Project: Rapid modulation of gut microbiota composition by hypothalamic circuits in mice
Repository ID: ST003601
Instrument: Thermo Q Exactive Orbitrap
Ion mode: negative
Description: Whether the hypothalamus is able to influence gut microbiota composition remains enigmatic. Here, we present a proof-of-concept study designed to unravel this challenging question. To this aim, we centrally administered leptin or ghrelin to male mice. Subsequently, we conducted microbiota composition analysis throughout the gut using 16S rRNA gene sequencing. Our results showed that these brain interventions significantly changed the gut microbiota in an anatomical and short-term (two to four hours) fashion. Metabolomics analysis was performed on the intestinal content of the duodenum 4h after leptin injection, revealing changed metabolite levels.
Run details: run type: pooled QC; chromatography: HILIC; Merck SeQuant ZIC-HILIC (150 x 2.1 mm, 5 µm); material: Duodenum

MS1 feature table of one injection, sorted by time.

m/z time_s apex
199.0342 723 4.9e5
108.0435 723 3.2e5
216.0241 723 2.3e5
240.0104 723 2.1e5
74.0249 723 1.6e5
200.0239 723 1.3e5
114.0207 723 8.1e4
212.0418 726 4.4e5
149.0465 726 4.1e5
185.0230 726 3.4e5
193.0360 726 2.3e5
71.0139 726 2.0e5
239.0775 726 9.3e4
119.0362 726 6.9e4
171.0074 730 4.9e5
221.9999 730 1.7e5
137.0418 730 1.6e5
200.0184 730 1.5e5
289.9867 730 1.2e5
238.9941 730 8.2e4
173.9583 730 6.1e4
182.9233 730 2.3e4
172.9587 733 5.4e5
86.0001 733 3.6e5
197.9638 733 1.9e5
174.0029 733 1.6e5
265.9504 733 7.5e4
220.9609 733 6.6e4
357.9744 733 6.4e4
217.0081 733 5.1e4
183.0005 733 5.0e4
158.9921 733 4.6e4
141.9868 733 4.6e4
194.1042 733 4.2e4
191.0106 733 3.1e4
185.0132 733 2.8e4
223.0463 733 2.5e4
415.2700 733 2.4e4
220.0077 733 2.3e4
66.0097 736 1.3e5
296.9406 736 7.2e4
333.9383 736 6.8e4
238.9320 736 5.4e4
154.9485 736 4.9e4
394.8909 736 3.8e4
359.1684 739 4.3e5
142.9828 739 2.1e5
278.9299 739 8.2e4
211.9139 739 5.8e4
310.9020 739 5.2e4
400.2787 739 5.2e4
222.9842 739 4.4e4
124.0085 739 3.7e4
170.9454 739 3.7e4
196.9475 739 2.9e4
242.0520 742 4.0e5
90.9841 742 1.2e5
202.0841 742 1.2e5
148.9712 742 6.4e4
264.9341 742 5.5e4
146.0293 742 4.7e4
183.0555 742 2.7e4
91.0277 746 3.8e5
235.9264 746 1.5e5
262.9893 746 7.3e4
219.9634 746 7.2e4
514.2833 746 6.4e4
326.9036 746 5.9e4
435.1193 746 5.3e4
168.9821 746 4.6e4
306.9192 746 4.5e4
125.0006 746 3.6e4
122.9769 746 3.1e4
189.9977 746 3.1e4
452.3017 746 3.0e4
175.0733 749 4.9e5
68.9958 749 4.0e5
232.9248 749 1.1e5
243.0599 749 7.8e4
121.9453 749 5.8e4
200.9536 749 3.6e4
147.9640 749 3.2e4
213.9113 749 3.2e4
666.1632 749 2.5e4
549.1657 752 1.9e5
182.9972 752 1.1e5
300.0489 752 8.7e4
180.0676 752 3.6e4
242.0761 755 4.2e5
237.0843 755 4.0e5
182.9975 762 1.3e5
96.0099 762 7.9e4
142.0520 762 5.3e4
208.0548 762 4.1e4
139.0160 762 3.7e4
164.0477 762 3.6e4
140.0122 762 3.3e4
451.0859 765 2.9e5
350.0236 765 2.5e5
299.0262 765 1.9e5
451.2672 765 1.2e5
119.0362 765 6.7e4
99.0095 765 6.5e4
159.0673 765 5.8e4
107.9951 765 5.0e4
121.0055 765 3.9e4
73.0296 765 3.9e4
243.0097 765 3.2e4
157.0378 765 2.7e4
125.9300 765 2.4e4
232.0942 768 1.9e5
229.0049 768 9.0e4
276.1199 768 8.5e4
233.9304 768 4.5e4
62.9853 768 3.9e4
136.0527 768 3.7e4
549.1657 772 4.4e5
90.9818 772 3.9e5
215.0334 772 2.2e5
179.0571 772 1.6e5
274.1042 772 1.2e5
617.1568 772 1.1e5
84.9436 772 5.4e4
155.0473 772 4.5e4
144.0677 772 3.8e4
153.0317 772 3.4e4
127.0050 772 3.1e4
68.9957 775 4.4e5
130.9934 775 1.4e5
135.9722 775 8.6e4
240.9110 775 3.8e4
175.0732 778 1.9e5
91.0271 781 4.0e5
134.8663 781 3.6e5
205.0834 781 3.5e5
216.0993 781 2.7e5
210.9321 781 2.0e5
159.9730 781 1.7e5
286.9117 781 9.5e4
209.9347 781 7.4e4
147.9642 781 4.9e4
69.0094 781 4.6e4
201.0023 781 4.2e4
140.9817 781 2.9e4
182.9233 781 2.9e4
208.9351 784 5.1e5
131.0474 784 2.7e5
248.9604 784 2.4e5
313.9308 784 1.9e5
237.9503 784 1.5e5
286.9506 784 1.2e5
217.9922 784 1.1e5
63.9925 784 6.9e4
104.9550 784 6.8e4
254.0153 784 6.5e4
302.8980 784 5.2e4
237.9577 784 5.1e4
394.8909 784 4.6e4
116.9085 784 4.1e4
222.9842 784 3.7e4
236.9535 788 1.8e5
157.9773 788 1.4e5
116.9299 788 1.4e5
92.0107 788 9.1e4
265.9504 788 5.3e4
288.9086 788 5.1e4
196.9475 788 3.8e4
194.0831 788 3.2e4
233.9358 788 3.1e4
136.8643 791 2.0e5
119.9482 791 2.0e5
180.9007 791 5.7e4
333.9384 791 5.4e4
264.9342 791 4.6e4
289.0676 791 4.2e4
146.9246 791 4.1e4
200.0936 791 3.7e4
170.8717 791 3.7e4
102.0205 791 3.4e4
267.9526 791 3.1e4
172.9422 791 3.1e4
141.0206 791 2.9e4
162.8402 794 3.2e5
160.8430 794 3.0e5
189.8588 794 1.7e5
258.9154 794 9.2e4
164.8371 794 7.7e4
181.9480 794 7.3e4
91.0232 794 7.0e4
326.9033 794 6.7e4
118.0240 794 4.8e4
249.9422 794 4.2e4
317.1102 794 3.4e4
244.9854 794 3.2e4
152.9969 794 2.9e4
145.0881 794 2.7e4
96.9704 797 3.1e5
164.9580 797 2.0e5
187.8617 797 2.0e5
175.0257 797 1.4e5
